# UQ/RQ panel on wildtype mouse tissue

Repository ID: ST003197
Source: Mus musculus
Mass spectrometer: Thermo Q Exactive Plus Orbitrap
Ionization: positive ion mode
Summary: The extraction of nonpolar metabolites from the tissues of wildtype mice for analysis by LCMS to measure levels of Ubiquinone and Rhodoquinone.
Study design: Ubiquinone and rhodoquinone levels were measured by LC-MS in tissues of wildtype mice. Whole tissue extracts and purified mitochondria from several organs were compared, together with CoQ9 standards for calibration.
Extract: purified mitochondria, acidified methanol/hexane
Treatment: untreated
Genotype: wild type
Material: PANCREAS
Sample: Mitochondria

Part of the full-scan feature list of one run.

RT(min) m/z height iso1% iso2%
4.84 705.511 4.9e4 - -
4.84 698.605 4.7e4 - -
4.84 806.717 4.6e4 - -
4.84 764.712 4.6e4 - -
4.84 748.540 3.6e4 - -
4.84 814.650 3.5e4 - -
4.84 775.563 3.5e4 - -
4.84 741.635 3.4e4 - -
4.84 740.639 3.1e4 - -
4.84 825.698 2.7e4 - -
4.84 864.759 2.6e4 - -
4.84 838.724 2.3e4 - -
4.85 624.607 5.6e4 47 -
4.85 640.598 3.8e4 - -
4.85 847.620 3.6e4 - -
4.85 712.490 3.5e4 - -
4.85 714.486 3.5e4 - -
4.85 727.631 2.8e4 - -
4.85 724.644 2.8e4 - -
4.85 712.605 2.7e4 - -
4.86 842.680 6.2e4 65 -
4.86 844.654 3.4e4 76 -
4.86 893.698 3.3e4 - -
4.86 713.617 3.0e4 - -
4.86 840.566 2.3e4 - -
4.87 768.543 4.3e4 - -
4.87 660.491 3.5e4 - -
4.87 828.670 3.5e4 - -
4.87 780.545 3.3e4 - -
4.87 837.566 3.0e4 - -
4.87 906.698 3.0e4 - -
4.87 724.515 2.8e4 - -
4.87 731.657 2.7e4 - -
4.87 892.674 2.7e4 - -
4.88 770.559 6.9e4 49 -
4.88 792.572 5.6e4 - -
4.88 664.641 4.5e4 - -
4.88 730.674 4.4e4 - -
4.88 795.605 4.2e4 - -
4.88 745.551 3.6e4 - -
4.88 879.595 3.0e4 - -
4.88 791.674 2.8e4 - -
4.88 626.593 2.5e4 - -
4.88 645.489 2.2e4 - -
4.89 636.634 5.3e4 - -
4.89 663.222 3.6e4 53 -
4.89 762.685 3.5e4 56 -
4.89 712.615 3.3e4 - -
4.89 871.713 2.4e4 - -
4.89 699.610 2.2e4 - -
4.90 796.528 4.0e4 - -
4.90 672.512 3.6e4 - -
4.90 804.710 3.4e4 52 -
4.90 865.622 3.4e4 - -
4.90 886.712 2.4e4 - -
4.90 785.565 2.4e4 - -
4.91 717.550 3.5e4 - -
4.91 606.594 3.1e4 - -
4.91 699.599 2.3e4 - -
4.92 796.543 2.9e4 - -
4.93 642.616 5.7e4 - -
4.93 849.593 2.2e4 - -
4.94 687.626 3.3e4 - -
4.94 682.619 3.1e4 47 -
4.95 686.643 6.9e4 - -
4.95 688.516 3.6e4 - -
4.96 817.470 5.3e4 - -
4.96 895.705 4.7e4 - -
4.96 864.269 3.7e4 - -
4.96 764.714 3.6e4 - -
4.96 897.732 3.6e4 - -
4.96 713.635 3.5e4 - -
4.96 694.648 3.3e4 - -
4.97 912.710 6.5e4 86 -
4.97 669.618 2.4e4 - -
4.98 718.663 4.7e4 - -
4.98 888.663 3.1e4 79 -
4.98 834.611 2.6e4 - -
4.98 923.782 2.6e4 77 -
4.98 731.591 2.6e4 - -
4.98 911.724 2.6e4 - -
4.98 941.769 2.5e4 - -
4.98 742.645 2.2e4 - -
4.98 733.557 2.1e4 - -
4.99 647.459 4.6e4 - -
4.99 642.510 3.4e4 - -
4.99 822.747 3.3e4 - -
4.99 755.668 2.9e4 - -
4.99 830.685 2.6e4 - -
4.99 791.540 2.3e4 - -
5.00 726.629 5.4e4 - -
5.00 764.702 4.8e4 - -
5.00 831.579 4.6e4 - -
5.00 708.661 3.9e4 - -
5.00 780.703 3.8e4 - -
5.00 808.717 3.1e4 - -
5.00 685.620 3.1e4 - -
5.00 720.665 3.0e4 - -
5.00 797.136 2.7e4 - -
5.00 862.765 2.5e4 - -
5.00 775.564 2.5e4 - -
5.00 898.756 2.4e4 - -
5.00 793.563 2.2e4 - -
5.01 744.540 6.9e4 - -
5.01 678.641 4.9e4 46 -
5.01 736.684 4.8e4 55 -
5.01 664.655 4.5e4 49 -
5.01 776.712 4.0e4 69 94
5.01 750.690 3.2e4 - -
5.01 836.748 3.2e4 - -
5.01 870.729 3.1e4 - -
5.01 821.737 3.0e4 - -
5.01 927.755 2.9e4 74 70
5.01 710.656 2.9e4 - -
5.01 661.500 2.7e4 57 -
5.01 720.674 2.5e4 - -
5.01 610.391 2.4e4 - -
5.02 826.641 7.0e4 - -
5.02 642.603 6.7e4 47 -
5.02 825.663 4.4e4 - -
5.02 820.745 3.8e4 - -
5.02 843.703 3.3e4 - -
5.02 769.677 3.1e4 - -
5.02 883.736 3.1e4 - -
5.02 834.765 3.1e4 - -
5.02 902.683 2.9e4 - -
5.02 786.591 2.8e4 - -
5.02 812.702 2.8e4 - -
5.02 762.700 2.7e4 - -
5.02 864.793 2.5e4 - -
5.02 855.726 2.3e4 - -
5.02 690.523 2.2e4 86 -
5.03 740.647 6.1e4 63 -
5.03 753.525 4.0e4 - -
5.03 679.481 3.8e4 - -
5.03 735.706 3.2e4 - -
5.03 878.792 3.0e4 - -
5.03 876.786 2.9e4 - -
5.03 848.781 2.7e4 - -
5.03 911.739 2.5e4 - -
5.03 926.768 2.4e4 - -
5.03 952.804 2.2e4 - -
5.03 818.608 2.2e4 - -
5.04 686.399 7.3e4 - -
5.04 772.631 6.5e4 - -
5.04 799.484 6.3e4 - -
5.04 817.457 6.1e4 - -
5.04 801.474 5.8e4 - -
5.04 745.588 5.5e4 - -
5.04 621.435 4.4e4 - -
5.04 600.613 3.6e4 47 -
5.04 767.656 3.6e4 - -
5.04 826.153 3.4e4 - -
5.04 854.697 3.3e4 - -
5.04 769.686 3.3e4 - -
5.04 704.528 3.2e4 - -
5.04 798.487 2.8e4 - -
5.04 677.091 2.7e4 - -
5.04 858.667 2.3e4 - -
5.04 962.795 2.2e4 - -
5.04 903.702 2.2e4 - -
5.04 648.921 2.2e4 - -
5.04 879.611 2.2e4 80 -
5.05 797.641 7.7e4 - -
5.05 634.455 7.7e4 - -
5.05 648.404 7.3e4 - -
5.05 648.856 6.6e4 51 -
5.05 800.481 5.9e4 - -
5.05 834.587 4.9e4 76 -
5.05 600.471 4.6e4 - -
5.05 630.401 4.4e4 56 -
5.05 694.696 4.4e4 30 -
5.05 705.540 4.3e4 - -
5.05 806.732 4.1e4 - -
5.05 676.658 4.0e4 - -
5.05 735.696 3.9e4 - -
5.05 761.578 3.9e4 - -
5.05 796.532 3.8e4 - -
5.05 798.628 3.7e4 - -
5.05 762.577 3.7e4 - -
5.05 706.669 3.7e4 - -
5.05 869.729 3.6e4 - -
5.05 794.718 3.2e4 - -
5.05 861.483 2.8e4 - -
5.05 799.646 2.7e4 - -
5.05 850.758 2.6e4 76 -
5.05 607.379 2.5e4 - -
5.05 748.687 2.4e4 - -
5.05 808.728 2.4e4 - -
5.05 862.778 2.4e4 60 -
5.05 733.548 2.3e4 - -
5.06 766.668 6.3e4 - -
5.06 771.595 4.6e4 - -
5.06 767.532 3.5e4 - -
5.06 834.223 3.2e4 76 -
5.06 857.691 2.7e4 - -
5.06 656.524 2.4e4 - -
5.08 732.676 4.6e4 56 -
5.08 768.548 4.0e4 - -
5.08 855.175 2.9e4 - -
5.08 907.647 2.9e4 - -
5.08 812.676 2.5e4 - -
5.08 790.582 2.2e4 - -
5.09 615.624 4.9e4 - -
5.09 900.750 3.4e4 - -
5.09 724.666 2.6e4 - -
5.10 817.466 6.3e4 - -
5.10 774.451 5.4e4 47 -
5.10 810.566 4.8e4 - -
5.10 753.519 3.6e4 - -
5.10 669.426 3.2e4 - -
5.10 815.677 3.1e4 - -
5.10 734.695 3.1e4 - -
5.10 660.582 3.1e4 - -
5.10 871.718 3.1e4 - -
5.10 704.517 3.0e4 - -
5.10 724.531 2.6e4 - -
5.10 817.643 2.6e4 - -
5.10 818.453 2.4e4 - -
5.11 814.661 5.1e4 - -
5.11 883.694 4.1e4 67 -
5.11 715.505 3.6e4 - -
5.11 913.731 3.1e4 - -
5.11 819.608 2.7e4 - -
5.11 725.536 2.5e4 - -
5.11 645.496 2.4e4 - -
5.11 718.519 2.1e4 - -
5.12 780.694 2.9e4 59 -
5.12 714.512 2.5e4 - -
5.13 860.668 3.7e4 - -
5.13 861.677 3.3e4 - -
5.13 775.580 3.3e4 - -
5.13 806.736 3.1e4 62 -
5.13 786.607 3.0e4 - -
5.13 750.706 2.9e4 - -
5.13 680.659 2.2e4 - -
5.14 698.560 7.0e4 60 -
5.14 838.605 3.5e4 - -
5.14 705.523 2.3e4 - -
5.15 912.719 3.8e4 55 -
5.15 753.534 3.1e4 - -
5.15 722.670 2.7e4 53 -
5.15 743.646 2.2e4 - -
5.16 668.628 5.5e4 - -
5.16 757.688 2.5e4 - -
5.17 867.660 4.7e4 - -
5.17 928.734 3.9e4 66 -
5.17 641.587 3.8e4 - -
5.17 689.646 3.3e4 - -
5.17 885.721 2.5e4 82 -
5.17 669.645 2.3e4 - -
5.18 727.562 6.0e4 - -
5.18 749.546 4.7e4 - -
5.18 688.642 4.2e4 - -
5.18 916.701 3.3e4 92 43
5.18 941.750 3.0e4 - -
5.18 669.537 2.8e4 - -
5.18 869.713 2.6e4 - -
5.18 942.239 2.3e4 - -
5.18 754.663 2.2e4 - -
5.19 901.753 2.4e4 - -
5.20 621.445 4.4e4 - -
5.20 796.528 4.1e4 - -
5.20 708.668 2.9e4 - -
5.20 685.641 2.3e4 - -
5.21 613.452 3.5e4 - -
5.21 755.680 3.0e4 - -
5.21 818.462 2.5e4 - -
5.21 601.464 2.4e4 - -
5.22 694.657 2.2e4 - -
5.23 713.647 3.6e4 - -
5.23 930.725 3.3e4 - -
5.23 669.426 2.8e4 - -
5.23 740.533 2.3e4 - -
5.23 818.471 2.2e4 - -
5.23 971.262 2.2e4 111 -
5.24 687.400 3.0e4 - -
5.24 750.727 3.0e4 - -
5.24 850.770 2.5e4 - -
5.24 947.723 2.2e4 - -
5.25 684.639 4.3e4 - -
5.26 794.714 3.5e4 56 -
5.26 848.782 2.7e4 - -
5.26 970.757 2.7e4 - -
5.26 778.719 2.6e4 - -
5.26 871.738 2.5e4 - -
5.26 913.750 2.3e4 - -
5.27 737.548 4.8e4 - -
5.27 600.613 3.8e4 - -
5.27 730.554 3.4e4 - -
5.27 773.631 3.3e4 - -
5.27 900.756 3.1e4 - -
5.27 800.659 3.0e4 - -
5.27 799.648 2.9e4 - -
5.27 862.784 2.5e4 - -
5.27 885.731 2.3e4 - -
5.27 731.508 2.2e4 - -
5.27 819.598 2.2e4 - -
5.27 790.602 2.1e4 - -
5.28 768.677 4.1e4 73 -
5.28 696.653 3.8e4 - -
5.28 635.466 3.1e4 - -
5.28 799.641 3.0e4 - -
5.28 804.567 2.7e4 - -
5.29 732.541 3.6e4 - -
5.30 655.601 5.6e4 - -
5.30 716.553 3.8e4 - -
5.30 649.446 2.2e4 - -
5.31 848.275 2.4e4 85 -
5.32 640.676 3.1e4 - -
5.32 656.615 2.8e4 40 -
5.32 702.660 2.4e4 72 -
5.32 661.499 2.4e4 - -
5.33 680.659 5.5e4 46 28
5.33 944.742 4.4e4 - -
5.33 750.715 2.5e4 - -
5.33 692.704 2.3e4 - -
5.33 773.623 2.3e4 - -
5.34 814.663 3.5e4 - -
5.34 720.691 2.9e4 55 60
5.34 771.557 2.9e4 - -
5.34 778.735 2.4e4 49 -
5.34 879.596 2.4e4 - -
5.34 938.286 2.3e4 83 69
5.35 666.696 7.7e4 46 -
5.35 815.682 2.7e4 - -
5.35 673.529 2.4e4 - -
5.36 705.132 7.3e4 71 56
5.36 642.495 5.6e4 - -
5.36 798.696 2.3e4 - -
5.36 661.642 2.3e4 - -
5.38 698.648 6.1e4 - -
5.38 921.722 2.7e4 83 -
5.38 640.659 2.7e4 - -
5.39 729.560 3.8e4 - -
5.39 796.655 3.7e4 - -
5.39 762.588 3.6e4 46 -
5.39 927.790 2.3e4 - -
5.40 952.710 5.3e4 76 -
5.40 792.559 4.3e4 - -
5.40 835.585 2.6e4 - -
5.41 726.595 7.7e4 - -
5.41 730.572 6.6e4 35 -
5.41 623.378 3.8e4 40 -
5.41 869.722 3.6e4 - -
5.41 799.700 2.8e4 - -
5.41 978.718 2.7e4 - -
5.41 669.620 2.6e4 - -
5.41 771.690 2.5e4 - -
5.41 775.569 2.5e4 - -
5.41 820.759 2.2e4 - -
5.42 686.405 6.4e4 - -
5.42 688.618 6.3e4 - -
5.42 896.719 5.0e4 - -
5.42 895.724 4.6e4 - -
5.42 803.490 4.2e4 - -
5.42 748.548 4.0e4 52 -
5.42 658.506 3.2e4 - -
5.42 861.466 3.0e4 - -
5.42 854.583 2.9e4 - -
5.42 900.766 2.8e4 - -
5.42 635.475 2.8e4 33 -
5.42 843.707 2.6e4 - -
5.42 797.546 2.5e4 71 -
5.42 710.509 2.5e4 - -
5.42 804.507 2.4e4 - -
5.42 818.472 2.4e4 - -
5.42 864.793 2.4e4 - -
5.42 651.875 2.3e4 - -
5.42 774.582 2.3e4 - -
5.43 801.491 5.7e4 - -
5.43 802.490 5.1e4 - -
5.43 695.704 4.1e4 - -
5.43 695.444 3.8e4 67 -
5.43 776.576 3.2e4 - -
5.43 790.549 3.0e4 - -
5.43 920.704 2.3e4 - -
5.43 808.737 2.3e4 - -
5.43 890.807 2.2e4 - -
5.44 783.572 7.2e4 - -
5.44 742.540 6.6e4 - -
5.44 754.560 4.2e4 39 34
5.44 650.418 4.2e4 56 -
5.44 732.556 3.4e4 - -
5.44 632.417 3.0e4 - -
5.46 631.553 4.8e4 - -
5.46 897.730 3.9e4 - -
5.46 785.576 3.8e4 - -
5.46 689.615 3.3e4 - -
5.46 836.746 3.2e4 - -
5.46 800.496 3.0e4 - -
5.46 855.753 2.3e4 - -
5.46 818.453 2.3e4 - -
5.46 738.523 2.2e4 - -
5.47 867.713 2.7e4 68 -
5.48 737.548 5.5e4 - -
5.48 796.528 4.4e4 - -
5.48 791.544 2.9e4 - -
5.48 657.500 2.6e4 - -
5.48 862.774 2.4e4 - -
